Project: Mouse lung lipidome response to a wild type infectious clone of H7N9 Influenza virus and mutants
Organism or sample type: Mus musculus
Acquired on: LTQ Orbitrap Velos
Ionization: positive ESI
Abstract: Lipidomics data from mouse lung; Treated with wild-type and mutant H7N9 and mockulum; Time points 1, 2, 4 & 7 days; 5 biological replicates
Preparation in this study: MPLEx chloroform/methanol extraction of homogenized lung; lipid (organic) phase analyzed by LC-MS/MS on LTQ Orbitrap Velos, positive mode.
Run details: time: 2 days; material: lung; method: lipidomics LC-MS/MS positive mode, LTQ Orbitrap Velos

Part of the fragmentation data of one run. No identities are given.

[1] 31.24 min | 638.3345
>30%	583.282, 622.366
10-30%	582.281, 621.451
<10%	575.583, 594.606, 584.325, 581.349, 593.639, 454.384

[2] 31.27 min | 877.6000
>30%	219.173, 336.190
10-30%	364.185, 554.355, 163.111
<10%	470.226, 498.293, 396.211, 184.072, 346.176

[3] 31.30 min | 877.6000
>30%	576.289, 470.250, 632.334, 396.197
10-30%	558.291, 219.156, 364.183, 688.448, 772.578, 614.343

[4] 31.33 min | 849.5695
>30%	219.173, 336.190
10-30%	364.185, 163.111, 470.226
<10%	498.294, 660.396, 554.356, 184.072, 396.211

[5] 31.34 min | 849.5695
>30%	558.274, 576.276, 776.486, 632.323, 614.339, 832.577, 470.195, 396.244
10-30%	688.363, 720.505

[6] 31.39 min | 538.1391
>30%	521.165, 505.103
10-30%	520.474, 283.035
<10%	281.082, 493.403, 478.799, 282.057, 477.701, 419.881

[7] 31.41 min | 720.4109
>30%	621.431, 184.015, 702.729
10-30%	577.634, 622.598, 535.549
<10%	657.554, 662.029, 579.475, 702.015

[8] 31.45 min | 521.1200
>30%	281.052, 503.301, 223.051, 297.041
10-30%	299.025, 502.493, 476.398, 475.362
<10%	504.397, 206.980

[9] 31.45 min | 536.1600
>30%	299.060, 281.050, 415.034, 149.044
10-30%	359.026, 344.974
<10%	221.083, 223.062, 167.054, 503.105

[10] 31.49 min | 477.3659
>30%	459.514, 460.197
10-30%	370.125, 419.344, 432.675, 417.461, 431.454
<10%	179.164, 347.324, 401.288

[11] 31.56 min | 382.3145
>30%	103.080, 364.287, 175.111, 337.307
10-30%	365.352, 347.393
<10%	346.273, 322.395, 340.353, 295.270

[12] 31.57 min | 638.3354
>30%	582.242, 526.180
10-30%	581.239, 525.177
<10%	393.085, 394.088, 337.022, 184.072, 470.118, 338.027

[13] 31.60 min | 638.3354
>30%	582.256
10-30%	621.359, 581.292
<10%	620.502, 575.539, 593.515, 638.328, 453.402, 583.163, 526.230

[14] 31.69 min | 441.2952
>30%	441.299
10-30%	423.306, 283.217, 315.177, 396.282, 269.168
<10%	424.335, 385.346, 381.256, 301.142

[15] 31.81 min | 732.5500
>30%	183.981
10-30%	447.124, 431.061, 669.185, 373.096, 429.074, 430.110
<10%	371.096, 355.098, 446.118

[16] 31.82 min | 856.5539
>30%	184.072, 769.469, 485.200
10-30%	465.232, 305.979
<10%	125.000, 142.948, 124.937, 104.107, 827.310

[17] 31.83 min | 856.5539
>30%	769.543, 671.650
10-30%	838.579
<10%	305.918, 770.583, 672.304, 824.819, 796.635, 572.290, 806.599

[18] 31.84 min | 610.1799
>30%	355.068, 285.008, 221.083
10-30%	299.060, 149.044, 281.050, 239.093, 400.983
<10%	415.034, 344.974

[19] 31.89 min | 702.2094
>30%	667.124, 445.141, 371.106, 429.129
10-30%	355.164, 297.118, 223.080, 281.152, 685.498
<10%	207.020

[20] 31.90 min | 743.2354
>30%	683.517, 684.578, 725.666, 645.554, 644.588, 431.257, 685.403, 548.494, 698.484, 194.963

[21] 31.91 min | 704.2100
>30%	669.243, 447.176, 431.166, 668.543, 373.160
10-30%	184.100, 429.152, 430.133, 685.633, 446.217

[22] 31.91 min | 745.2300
>30%	727.571, 184.116, 647.673, 726.742, 685.642, 360.343, 462.990
10-30%	686.761, 646.637, 377.386

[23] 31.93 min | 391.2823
>30%	279.169, 148.964, 113.092
10-30%	166.974, 260.960, 71.087
<10%	373.348, 247.230, 233.201, 328.252

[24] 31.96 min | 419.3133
>30%	275.086, 127.048
10-30%	293.130, 85.060, 289.096, 261.027, 141.069
<10%	113.051, 279.165, 148.943

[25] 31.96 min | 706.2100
>30%	184.005
10-30%	671.353, 688.529, 447.201, 431.227, 449.124, 670.674, 521.526
<10%	661.653, 432.076

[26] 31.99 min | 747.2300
>30%	183.996
10-30%	729.621, 728.602
<10%	649.613, 687.576, 606.610, 184.996, 648.745, 688.552, 463.344

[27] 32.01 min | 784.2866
>30%	599.559, 643.670, 421.269, 183.970, 766.530
10-30%	364.360, 725.631, 724.576, 686.474
<10%	765.720

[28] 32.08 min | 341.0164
>30%	323.264, 324.977, 305.303
10-30%	281.181, 325.981, 324.277, 322.383, 283.173
<10%	285.279, 267.043

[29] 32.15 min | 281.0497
>30%	263.199
10-30%	221.128, 245.232
<10%	235.237, 264.105, 203.182, 123.150, 239.260, 183.200, 253.271

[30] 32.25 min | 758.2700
>30%	183.993, 281.007, 503.072
10-30%	429.046, 698.497, 740.617, 340.998, 617.513
<10%	355.160, 697.591
